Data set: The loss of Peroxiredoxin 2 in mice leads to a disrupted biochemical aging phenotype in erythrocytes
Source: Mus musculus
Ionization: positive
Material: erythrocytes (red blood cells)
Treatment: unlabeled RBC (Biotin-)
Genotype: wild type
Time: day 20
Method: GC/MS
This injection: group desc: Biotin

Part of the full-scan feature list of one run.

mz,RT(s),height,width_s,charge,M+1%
229.1,181,1.1e5,3,-,-
204.8,182,9.8e4,1,-,-
282.1,183,1.1e5,6,-,-
216.3,183,2.3e5,1,-,-
203.2,183,1.7e5,1,-,-
209.1,183,1.2e5,1,-,-
202.2,183,1.1e5,1,-,-
183.2,184,1.1e5,1,-,-
281.8,184,7.9e4,3,-,-
83.4,184,1.1e5,1,-,-
184.3,184,1.6e5,2,-,-
283.2,185,7.7e4,1,-,-
114.6,185,1.3e5,2,-,-
128.7,186,8.0e4,4,-,-
66.1,187,2.5e5,2,-,-
166.1,187,1.6e5,1,1,12
142.6,187,1.9e5,2,-,-
128.2,187,1.4e5,2,-,-
158.3,187,9.7e4,1,-,-
93.2,188,7.3e4,2,-,-
186.7,188,2.2e5,2,-,-
152.1,189,2.5e5,1,-,-
132.5,189,1.5e5,1,-,-
150.2,189,1.3e5,1,-,-
68.1,189,9.8e4,4,-,-
83.7,189,9.3e4,2,-,-
185.3,190,7.4e4,2,-,-
98.0,191,9.8e4,3,-,-
52.1,191,2.7e5,1,-,-
137.0,191,2.5e5,1,-,-
183.1,191,2.4e5,1,-,-
94.9,191,2.0e5,1,-,-
144.9,191,1.9e5,1,-,-
102.9,191,1.6e5,2,-,-
130.2,191,1.3e5,1,-,-
119.0,191,1.3e5,2,-,-
61.1,191,1.2e5,1,-,-
136.4,191,9.5e4,2,-,-
118.1,191,7.3e4,2,-,-
96.4,191,7.2e4,1,-,-
